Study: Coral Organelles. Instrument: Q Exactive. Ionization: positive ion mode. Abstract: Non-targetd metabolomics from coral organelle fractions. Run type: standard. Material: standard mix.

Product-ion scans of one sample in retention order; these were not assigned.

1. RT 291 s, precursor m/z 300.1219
peaks <- data.frame(mz = c(287.1108, 286.1068, 269.0987, 268.0956, 212.1060, 184.1108),
  intensity = c(3, 19, 20, 100, 10, 3))

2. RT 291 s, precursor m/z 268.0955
peaks <- data.frame(mz = c(268.0967, 240.1058, 220.1419, 213.1121, 212.1081, 184.1118, 171.1012, 167.0265, 127.0376),
  intensity = c(100, 12, 6, 15, 38, 65, 7, 7, 7))

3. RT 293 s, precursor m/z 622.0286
peaks <- data.frame(mz = c(622.0291, 559.0205, 558.0187, 541.0079, 540.0068, 478.9913, 477.9894, 475.9941, 457.9822, 455.9878, 415.9727, 413.9765, 395.9665, 393.9689, 373.9648, 353.9527, 352.9406, 351.9598, 333.9493, 331.9526, 329.9590, 291.9406, 290.9257, 290.0061, 289.9398, 287.9472, 269.9364, 247.9315, 245.9369, 125.9905),
  intensity = c(100, 1, 5, 2, 16, 1, 6, 4, 1, 3, 2, 3, 1, 4, 1, 1, 1, 2, 1, 2, 1, 1, 1, 1, 1, 1, 1, 1, 1, 1))

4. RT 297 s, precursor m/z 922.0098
peaks <- data.frame(mz = c(922.0214, 503.1677, 469.2612, 456.7784, 297.2520, 247.0032, 131.0876),
  intensity = c(100, 4, 4, 4, 5, 4, 5))

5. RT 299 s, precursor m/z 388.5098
peaks <- data.frame(mz = c(386.1244, 337.9905, 321.1539, 320.1481, 305.1207, 294.0785, 293.0673, 245.1064, 233.1275, 232.1257, 231.1217, 230.1152, 229.1070, 216.1012, 215.0945, 202.1006, 158.0482, 157.0536, 156.0114, 108.0432, 106.0667),
  intensity = c(69, 4, 4, 10, 4, 4, 11, 6, 4, 11, 48, 62, 100, 4, 14, 5, 4, 3, 5, 5, 7))

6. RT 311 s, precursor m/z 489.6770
peaks <- data.frame(mz = c(489.6772, 388.1045, 343.1195, 342.1165, 334.1126, 333.1111, 328.1009, 319.0956, 314.0863, 305.0793, 268.0961),
  intensity = c(16, 3, 10, 100, 7, 67, 31, 14, 10, 3, 10))

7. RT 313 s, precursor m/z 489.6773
peaks <- data.frame(mz = c(489.6754, 388.1046, 354.1242, 343.1175, 342.1164, 334.1152, 333.1107, 328.1017, 319.0969, 314.0861, 305.0829, 286.1074, 268.0955),
  intensity = c(13, 8, 3, 10, 100, 7, 60, 38, 16, 10, 4, 4, 26))

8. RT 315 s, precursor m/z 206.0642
peaks <- data.frame(mz = c(152.0203, 149.0790, 149.0556, 141.4000),
  intensity = c(100, 87, 62, 76))

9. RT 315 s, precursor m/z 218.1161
peaks <- data.frame(mz = c(218.1139, 213.1084, 212.1074, 199.0631, 196.1209, 190.0869, 189.1131, 185.1125, 184.1121, 184.0783, 179.0501, 172.1144, 168.0863, 161.9598, 144.0667, 139.0300, 124.0417, 116.0434, 116.0006, 103.0079, 98.9940),
  intensity = c(47, 16, 100, 6, 6, 25, 20, 11, 69, 8, 6, 7, 7, 7, 8, 7, 6, 8, 6, 17, 10))

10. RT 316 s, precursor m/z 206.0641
peaks <- data.frame(mz = c(188.9694, 176.0903, 173.0444, 159.9717, 149.0551, 141.0563, 125.9617, 121.0182),
  intensity = c(59, 62, 100, 66, 60, 58, 73, 77))

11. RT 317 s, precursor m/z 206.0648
peaks <- data.frame(mz = c(189.1102, 184.1115, 124.0853, 113.9634),
  intensity = c(48, 100, 58, 48))

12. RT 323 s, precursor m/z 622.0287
peaks <- data.frame(mz = c(622.0290, 559.0197, 558.0168, 541.0098, 540.0052, 478.9857, 477.9896, 475.9939, 457.9814, 455.9857, 415.9727, 413.9753, 395.9641, 393.9698, 391.9700, 373.9635, 371.9666, 353.9531, 352.9455, 351.9604, 349.9622, 333.9466, 331.9503, 329.9556, 311.9489, 309.9514, 292.9214, 291.9391, 290.9274, 289.9423, 287.9456, 269.9342, 247.9331, 245.9338, 125.9908),
  intensity = c(100, 1, 5, 2, 17, 1, 6, 5, 1, 4, 3, 3, 1, 4, 1, 1, 1, 1, 1, 2, 1, 1, 2, 1, 1, 1, 1, 1, 1, 1, 1, 1, 1, 1, 1))

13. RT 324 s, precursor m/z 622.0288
peaks <- data.frame(mz = c(559.0132, 558.0059, 541.0006, 539.9979, 539.8904, 478.9852, 477.9831, 475.9871, 457.9792, 455.9828, 415.9670, 414.9680, 413.9737, 395.9587, 393.9661, 391.9729, 373.9618, 371.9640, 353.9467, 352.9380, 351.9562, 333.9464, 331.9518, 329.9493, 311.9425, 292.9164, 291.9357, 290.9244, 289.9418, 287.9471, 274.9286, 269.9360, 267.9410, 245.9347, 125.9917),
  intensity = c(4, 38, 10, 100, 4, 5, 47, 27, 8, 22, 15, 4, 17, 6, 27, 5, 6, 4, 6, 6, 9, 5, 12, 5, 5, 4, 6, 6, 8, 6, 4, 5, 4, 4, 7))

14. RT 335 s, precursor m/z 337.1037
peaks <- data.frame(mz = c(337.1039, 308.0915, 230.1293, 223.0637, 177.9579, 149.0240, 148.0797),
  intensity = c(100, 37, 8, 12, 8, 15, 10))

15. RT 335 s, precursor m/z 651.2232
peaks <- data.frame(mz = c(338.1018, 337.1054, 336.1178, 336.0710),
  intensity = c(20, 99, 100, 6))

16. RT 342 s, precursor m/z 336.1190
peaks <- data.frame(mz = c(336.1205, 308.0911, 247.1101, 206.9706, 205.0889, 168.9958, 163.0351, 149.0247, 123.1165, 121.0365, 108.0477),
  intensity = c(100, 16, 4, 3, 3, 4, 4, 3, 3, 3, 4))

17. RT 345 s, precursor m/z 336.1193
peaks <- data.frame(mz = c(336.1167, 309.0931, 308.0833, 275.1641, 197.0941, 190.0998, 181.1033, 165.0910, 149.0271, 137.0568),
  intensity = c(100, 4, 13, 4, 4, 4, 4, 5, 4, 4))

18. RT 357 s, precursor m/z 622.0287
peaks <- data.frame(mz = c(622.0301, 559.0145, 558.0151, 541.0095, 540.0058, 478.9836, 477.9874, 475.9926, 457.9809, 455.9878, 415.9722, 413.9764, 395.9633, 393.9695, 391.9745, 373.9630, 371.9679, 354.9378, 353.9577, 352.9411, 351.9592, 349.9625, 333.9479, 331.9530, 329.9590, 291.9366, 290.9240, 289.9430, 287.9462, 274.9305, 269.9352, 248.9782, 247.9329, 245.9341, 204.9726, 125.9909),
  intensity = c(100, 1, 6, 2, 17, 1, 7, 4, 1, 3, 2, 3, 1, 5, 1, 1, 1, 1, 1, 1, 2, 1, 1, 2, 1, 1, 1, 2, 1, 1, 1, 1, 1, 1, 1, 1))

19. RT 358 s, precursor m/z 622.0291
peaks <- data.frame(mz = c(622.0289, 559.0178, 558.0161, 541.0082, 540.0049, 493.9995, 478.9823, 477.9891, 476.9935, 475.9931, 457.9825, 455.9853, 415.9724, 413.9761, 395.9675, 393.9705, 391.9739, 373.9637, 353.9548, 351.9602, 349.9629, 333.9504, 331.9520, 329.9594, 311.9486, 309.9525, 291.9371, 290.9266, 289.9421, 287.9455, 274.9329, 269.9341, 248.9782, 245.9362),
  intensity = c(100, 1, 6, 2, 15, 1, 1, 6, 1, 4, 1, 3, 3, 3, 1, 4, 1, 1, 1, 1, 1, 1, 2, 1, 1, 1, 1, 1, 1, 1, 1, 1, 1, 1))

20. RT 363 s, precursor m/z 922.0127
peaks <- data.frame(mz = c(922.0074, 601.9810, 479.0030, 399.1807, 236.9944),
  intensity = c(100, 5, 5, 7, 6))

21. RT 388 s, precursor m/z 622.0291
peaks <- data.frame(mz = c(622.0294, 559.0192, 558.0173, 541.0082, 540.0056, 494.0027, 478.9854, 477.9881, 476.9922, 475.9940, 457.9797, 455.9875, 415.9721, 413.9763, 411.9790, 395.9654, 393.9691, 391.9743, 373.9606, 353.9575, 352.9459, 351.9578, 333.9486, 331.9522, 329.9553, 311.9447, 309.9500, 292.9225, 291.9378, 290.9256, 289.9444, 287.9445, 269.9373, 267.9397, 248.9768, 247.9338),
  intensity = c(100, 1, 5, 2, 17, 1, 1, 7, 1, 5, 1, 4, 3, 3, 1, 1, 4, 1, 1, 1, 1, 2, 1, 2, 1, 1, 1, 1, 1, 1, 1, 1, 1, 1, 1, 1))

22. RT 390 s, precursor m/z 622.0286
peaks <- data.frame(mz = c(622.0287, 559.0212, 558.0149, 541.0107, 540.0046, 478.9824, 477.9875, 475.9956, 457.9842, 455.9874, 415.9705, 413.9760, 395.9649, 393.9697, 391.9727, 373.9622, 371.9636, 353.9575, 352.9393, 351.9604, 349.9617, 333.9495, 331.9533, 329.9535, 311.9461, 309.9498, 292.9247, 291.9406, 290.9263, 289.9420, 287.9505, 269.9349, 204.9749),
  intensity = c(100, 1, 6, 2, 18, 1, 7, 4, 1, 4, 3, 3, 1, 4, 1, 1, 1, 1, 1, 2, 1, 1, 2, 1, 1, 1, 1, 1, 1, 1, 1, 1, 1))

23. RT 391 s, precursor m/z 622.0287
peaks <- data.frame(mz = c(622.0284, 559.0212, 558.0172, 541.0085, 540.0054, 494.0046, 478.9860, 477.9873, 475.9937, 457.9817, 455.9869, 415.9702, 413.9752, 395.9632, 393.9668, 391.9752, 373.9644, 353.9589, 352.9392, 351.9609, 349.9672, 333.9511, 331.9524, 329.9572, 311.9476, 309.9505, 292.9209, 291.9378, 290.9251, 289.9427, 287.9491, 274.9307, 269.9369, 204.9741, 168.0013, 125.9916),
  intensity = c(100, 1, 5, 2, 16, 1, 1, 8, 4, 1, 4, 2, 3, 1, 4, 1, 1, 1, 1, 2, 1, 1, 3, 1, 1, 1, 1, 1, 1, 2, 1, 1, 1, 1, 1, 1))

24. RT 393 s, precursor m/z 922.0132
peaks <- data.frame(mz = c(922.0167, 824.2339, 692.6915, 644.0222, 611.2989, 497.8950, 465.8639, 336.1073, 239.1181),
  intensity = c(100, 5, 4, 4, 4, 4, 4, 4, 4))

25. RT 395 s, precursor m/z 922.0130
peaks <- data.frame(mz = c(922.0128, 659.8983, 509.9995, 409.0361, 398.9067, 360.1073, 303.9146, 265.1087),
  intensity = c(100, 5, 4, 4, 5, 4, 4, 4))

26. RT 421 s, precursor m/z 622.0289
peaks <- data.frame(mz = c(622.0280, 602.0251, 559.0200, 558.0139, 541.0047, 540.0046, 478.9883, 477.9893, 475.9923, 457.9821, 455.9862, 415.9699, 413.9753, 411.9807, 395.9621, 393.9686, 391.9757, 373.9666, 371.9665, 353.9536, 351.9586, 333.9465, 331.9511, 329.9571, 292.9247, 291.9384, 290.9272, 289.9440, 287.9464, 274.9334, 269.9370, 245.9390, 168.0020, 125.9933),
  intensity = c(100, 1, 1, 5, 2, 16, 1, 6, 4, 1, 4, 3, 2, 1, 1, 4, 1, 1, 1, 1, 2, 1, 2, 1, 1, 1, 1, 1, 1, 1, 1, 1, 1, 1))

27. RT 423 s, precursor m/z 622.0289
peaks <- data.frame(mz = c(622.0286, 559.0252, 558.0165, 541.0073, 540.0053, 478.9903, 477.9909, 475.9909, 457.9806, 455.9861, 415.9738, 414.9695, 413.9752, 395.9660, 393.9689, 391.9778, 373.9637, 354.9370, 353.9596, 352.9429, 351.9605, 333.9443, 331.9533, 329.9538, 311.9449, 291.9365, 290.9268, 289.9443, 287.9471, 274.9302, 269.9344, 248.9760, 247.9304, 204.9748, 125.9919),
  intensity = c(100, 1, 5, 2, 16, 1, 6, 3, 1, 3, 3, 1, 3, 1, 4, 1, 1, 1, 1, 1, 1, 1, 2, 1, 1, 1, 1, 1, 1, 1, 1, 1, 1, 1, 1))

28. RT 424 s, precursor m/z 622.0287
peaks <- data.frame(mz = c(622.0286, 559.0212, 558.0173, 541.0059, 540.0059, 478.9877, 477.9886, 475.9921, 457.9813, 455.9861, 415.9715, 413.9760, 411.9799, 395.9692, 393.9692, 373.9677, 371.9675, 353.9505, 352.9451, 351.9597, 349.9620, 333.9466, 331.9512, 329.9568, 311.9451, 309.9529, 291.9365, 290.9253, 289.9403, 287.9452, 274.9310, 269.9347, 125.9916),
  intensity = c(100, 1, 6, 2, 18, 1, 7, 4, 1, 4, 3, 3, 1, 1, 4, 1, 1, 1, 1, 2, 1, 1, 2, 1, 1, 1, 1, 1, 2, 1, 1, 1, 1))

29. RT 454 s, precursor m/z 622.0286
peaks <- data.frame(mz = c(622.0291, 558.0161, 541.0089, 540.0065, 478.9844, 477.9879, 476.9953, 475.9939, 457.9855, 455.9876, 416.9593, 415.9699, 414.9668, 413.9768, 411.9823, 395.9617, 393.9693, 391.9742, 373.9586, 353.9549, 352.9487, 351.9592, 349.9640, 333.9472, 331.9544, 329.9544, 311.9456, 291.9350, 290.9257, 289.9403, 288.9301, 287.9474, 269.9364, 204.9728, 168.0069, 125.9905),
  intensity = c(100, 6, 2, 16, 1, 7, 1, 4, 1, 4, 1, 2, 1, 3, 1, 1, 4, 1, 1, 1, 1, 2, 1, 1, 2, 1, 1, 1, 1, 1, 1, 1, 1, 1, 1, 1))

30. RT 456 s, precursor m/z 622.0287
peaks <- data.frame(mz = c(622.0287, 559.0212, 558.0167, 541.0091, 540.0054, 478.9835, 477.9897, 475.9940, 457.9846, 455.9857, 415.9731, 413.9760, 395.9617, 394.9670, 393.9709, 391.9732, 373.9602, 354.9386, 353.9535, 351.9601, 349.9626, 333.9474, 331.9515, 329.9574, 292.9191, 291.9372, 290.9225, 289.9418, 287.9464, 269.9343, 204.9740),
  intensity = c(100, 1, 5, 2, 15, 1, 7, 4, 1, 3, 3, 3, 1, 1, 3, 1, 1, 1, 1, 2, 1, 1, 2, 1, 1, 1, 1, 1, 1, 1, 1))

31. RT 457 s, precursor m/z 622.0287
peaks <- data.frame(mz = c(622.0286, 602.0253, 559.0191, 558.0161, 541.0032, 540.0053, 478.9883, 477.9896, 475.9919, 457.9854, 455.9866, 416.9619, 415.9708, 413.9758, 395.9665, 393.9700, 391.9735, 373.9651, 371.9657, 353.9560, 352.9442, 351.9577, 349.9628, 333.9489, 331.9535, 329.9543, 311.9429, 309.9551, 291.9359, 290.9222, 289.9471, 287.9463, 269.9370, 267.9408, 247.9316, 125.9930),
  intensity = c(100, 1, 1, 6, 2, 17, 1, 8, 5, 1, 4, 1, 2, 2, 1, 5, 1, 1, 1, 1, 1, 1, 1, 1, 2, 1, 1, 1, 1, 1, 2, 1, 1, 1, 1, 1))

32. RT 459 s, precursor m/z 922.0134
peaks <- data.frame(mz = c(922.0077, 789.9669, 532.6235, 512.9727, 369.7791, 221.1215, 146.0860),
  intensity = c(100, 5, 5, 4, 8, 4, 7))

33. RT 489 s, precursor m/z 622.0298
peaks <- data.frame(mz = c(622.0291, 559.0159, 558.0171, 541.0082, 540.0062, 478.9833, 477.9891, 476.9928, 475.9934, 457.9831, 456.9893, 455.9843, 416.9584, 415.9722, 413.9760, 395.9634, 393.9720, 391.9701, 373.9620, 371.9644, 353.9546, 352.9415, 351.9568, 349.9662, 333.9513, 331.9534, 329.9540, 291.9344, 290.9243, 289.9413, 287.9436, 274.9316, 269.9366, 267.9412, 247.9383, 125.9905),
  intensity = c(100, 1, 6, 2, 17, 1, 7, 1, 4, 1, 1, 4, 1, 3, 3, 1, 4, 1, 1, 1, 1, 1, 1, 1, 1, 2, 1, 1, 1, 1, 1, 1, 1, 1, 1, 1))

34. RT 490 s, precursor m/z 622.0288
peaks <- data.frame(mz = c(622.0280, 559.0228, 558.0137, 541.0081, 540.0049, 478.9895, 477.9881, 475.9936, 457.9792, 455.9882, 416.9575, 415.9672, 413.9694, 395.9708, 393.9678, 373.9629, 371.9712, 353.9524, 352.9490, 351.9595, 336.9436, 333.9483, 331.9528, 329.9525, 311.9475, 291.9323, 290.9312, 289.9406, 287.9494, 269.9381, 125.9903),
  intensity = c(100, 1, 5, 3, 17, 1, 7, 4, 1, 3, 1, 3, 2, 1, 5, 1, 1, 1, 1, 1, 1, 1, 2, 1, 1, 1, 1, 1, 1, 1, 1))

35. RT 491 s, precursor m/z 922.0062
peaks <- data.frame(mz = c(922.0084, 790.0068, 660.6743, 502.2378, 429.7502, 358.7596, 355.1891, 336.1140, 332.9495, 284.8108, 262.0332, 197.0782, 175.0369, 140.0633),
  intensity = c(100, 7, 6, 5, 5, 5, 5, 5, 5, 6, 7, 6, 6, 4))

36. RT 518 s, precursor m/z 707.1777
peaks <- data.frame(mz = c(707.1711, 429.3400, 406.0094, 374.0799, 361.0262, 357.0653, 356.0645, 355.0604, 349.8914, 331.9490, 318.1644, 303.0167, 302.7952, 299.0607, 287.0036, 284.8168, 282.2757, 268.8157, 246.9958, 225.0635, 223.0608, 192.8922, 189.0209, 178.8846, 175.0351, 167.0476, 126.0688),
  intensity = c(100, 6, 6, 6, 5, 24, 7, 8, 5, 6, 7, 6, 8, 11, 7, 9, 5, 5, 6, 10, 5, 7, 7, 6, 6, 6, 7))

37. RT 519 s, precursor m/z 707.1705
peaks <- data.frame(mz = c(707.1729, 590.5043, 587.5476, 538.9995, 362.0251, 361.0556, 361.0213, 360.0242, 357.0642, 356.0698, 355.0608, 301.0497, 299.0605, 286.0075, 284.8181, 282.8331, 281.0525, 270.9775, 249.9225, 227.0304, 223.0659, 197.0621, 194.0469, 190.9016, 184.8877, 184.8603, 181.1544),
  intensity = c(100, 4, 4, 3, 4, 4, 5, 6, 9, 5, 4, 6, 9, 4, 7, 5, 4, 4, 4, 4, 7, 4, 3, 5, 5, 4, 4))

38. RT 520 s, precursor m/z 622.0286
peaks <- data.frame(mz = c(622.0295, 559.0226, 558.0176, 541.0082, 540.0059, 478.9869, 477.9900, 475.9942, 457.9832, 455.9866, 415.9714, 414.9666, 413.9747, 411.9829, 395.9651, 393.9688, 373.9634, 353.9567, 351.9583, 333.9481, 331.9547, 329.9557, 311.9424, 309.9488, 291.9386, 290.9230, 289.9438, 287.9461, 274.9333, 269.9349, 267.9387, 248.9801, 247.9371, 204.9706, 125.9922),
  intensity = c(100, 1, 5, 2, 17, 1, 8, 4, 1, 4, 2, 1, 3, 1, 1, 5, 1, 1, 2, 1, 2, 1, 1, 1, 1, 1, 1, 1, 1, 1, 1, 1, 1, 1, 1))

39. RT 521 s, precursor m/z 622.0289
peaks <- data.frame(mz = c(622.0285, 602.0256, 559.0225, 558.0195, 541.0087, 540.0056, 478.9899, 477.9881, 475.9915, 457.9792, 455.9857, 415.9713, 413.9769, 395.9679, 393.9678, 391.9747, 373.9617, 371.9619, 354.9395, 353.9544, 352.9443, 351.9587, 333.9433, 331.9520, 329.9590, 311.9464, 291.9398, 290.9247, 289.9438, 287.9483, 269.9376, 245.9390, 204.9737, 125.9902),
  intensity = c(100, 1, 1, 4, 2, 16, 1, 7, 4, 1, 3, 3, 3, 1, 4, 1, 1, 1, 1, 1, 1, 2, 1, 2, 1, 1, 1, 1, 1, 1, 1, 1, 1, 1))

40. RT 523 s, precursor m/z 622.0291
peaks <- data.frame(mz = c(622.0289, 558.0186, 541.0063, 540.0056, 478.9889, 477.9883, 475.9919, 457.9802, 455.9848, 416.9636, 415.9704, 414.9582, 413.9763, 395.9679, 393.9704, 391.9704, 373.9638, 353.9549, 352.9458, 351.9595, 349.9616, 333.9475, 331.9548, 329.9549, 311.9459, 309.9508, 291.9355, 290.9265, 289.9413, 287.9468, 269.9339, 248.9796, 245.9364, 204.9725, 125.9934),
  intensity = c(100, 5, 2, 16, 1, 7, 4, 1, 4, 1, 2, 1, 3, 1, 4, 1, 1, 1, 1, 2, 1, 1, 2, 1, 1, 1, 1, 1, 1, 1, 1, 1, 1, 1, 1))
